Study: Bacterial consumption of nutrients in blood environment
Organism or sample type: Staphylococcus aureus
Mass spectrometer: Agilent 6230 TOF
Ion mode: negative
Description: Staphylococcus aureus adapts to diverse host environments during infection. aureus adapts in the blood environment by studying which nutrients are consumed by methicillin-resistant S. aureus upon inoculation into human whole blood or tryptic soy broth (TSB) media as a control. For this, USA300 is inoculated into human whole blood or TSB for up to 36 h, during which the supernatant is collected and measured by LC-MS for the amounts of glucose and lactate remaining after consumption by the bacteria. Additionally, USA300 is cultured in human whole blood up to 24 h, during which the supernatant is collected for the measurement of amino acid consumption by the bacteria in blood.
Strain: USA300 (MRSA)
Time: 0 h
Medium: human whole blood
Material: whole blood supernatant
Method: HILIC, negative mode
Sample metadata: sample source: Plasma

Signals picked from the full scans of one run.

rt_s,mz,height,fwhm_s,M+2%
44,452.059,2.1e5,7,50
44,399.947,6.6e4,9,68
44,307.049,5.8e4,15,-
45,203.000,4.6e5,12,-
45,506.163,1.3e5,14,15
45,362.966,1.2e5,14,20
45,199.005,1.1e5,12,-
45,204.984,1.1e5,12,-
45,220.942,7.2e4,12,-
45,520.166,7.2e4,13,33
45,222.940,4.5e4,13,-
46,187.005,1.5e7,12,7
46,172.990,1.4e6,12,5
46,1108.008,4.6e5,14,12
46,212.000,4.0e5,8,-
46,397.002,2.0e5,12,-
46,245.046,1.9e5,10,-
46,392.046,1.3e5,11,-
46,244.906,1.1e5,12,96
46,213.013,6.5e4,9,-
46,367.157,5.6e4,12,-
46,421.998,5.0e4,12,-
46,412.979,4.8e4,12,-
46,107.049,4.5e4,12,-
47,230.011,1.3e5,16,-
47,512.267,9.1e4,13,11
47,369.171,7.4e4,12,-
49,126.920,2.0e5,10,-
50,178.841,2.1e5,8,98
50,243.755,7.4e4,22,-
50,496.009,7.3e4,9,104
50,244.958,5.0e4,11,-
51,375.020,1.8e5,10,13
51,266.962,4.5e4,10,-
51,498.095,4.4e4,11,19
52,241.756,8.7e4,23,-
52,647.339,8.2e4,13,-
53,504.172,5.2e5,14,-
53,490.156,1.5e5,13,-
55,398.081,1.5e5,10,-
55,396.083,1.4e5,9,-
56,999.920,5.7e4,23,109
57,124.982,4.7e5,17,-
58,982.989,2.2e5,14,-
58,209.807,4.6e4,6,-
59,675.412,4.8e5,9,66
59,595.491,4.1e5,10,-
59,593.474,3.4e5,11,-
59,619.351,3.2e5,9,66
59,673.400,3.0e5,10,-
59,539.428,2.3e5,9,-
59,527.266,1.8e5,9,-
59,159.970,1.5e5,11,-
59,529.275,1.5e5,10,-
59,657.398,1.4e5,10,-
59,655.387,1.4e5,10,-
59,591.458,1.3e5,9,-
59,573.307,1.2e5,8,-
59,599.324,1.2e5,9,-
59,575.461,1.1e5,9,-
59,671.386,1.1e5,10,-
59,525.256,1.1e5,9,-
59,601.338,1.1e5,9,-
59,575.320,1.0e5,8,-
59,153.017,1.0e5,7,-
59,501.325,1.0e5,6,-
59,647.383,9.4e4,8,-
59,465.354,9.3e4,8,-
59,573.446,8.9e4,12,-
59,527.340,8.8e4,9,-
59,531.283,8.7e4,9,-
59,653.385,8.7e4,8,-
59,529.353,8.4e4,9,-
59,597.317,8.3e4,9,-
59,649.391,8.3e4,9,-
59,447.341,8.3e4,11,-
59,659.409,8.3e4,10,42
59,603.353,8.0e4,8,52
59,519.394,7.6e4,6,-
59,575.392,7.1e4,8,48
59,461.334,6.8e4,8,-
59,557.426,6.7e4,7,-
59,538.415,6.6e4,9,-
59,509.365,6.6e4,8,-
59,573.374,6.3e4,7,-
59,555.384,6.1e4,9,-
59,531.366,6.1e4,8,-
59,525.327,5.9e4,7,-
59,234.988,5.6e4,10,-
59,645.370,5.0e4,9,-
59,613.451,4.7e4,8,83
59,627.355,4.5e4,10,-
59,583.320,4.5e4,5,-
60,78.918,9.3e5,22,-
60,80.916,9.2e5,22,-
60,161.985,6.8e5,8,5
60,126.948,2.4e5,11,-
60,124.923,2.3e5,21,-
60,545.278,2.1e5,9,-
60,547.291,2.1e5,9,-
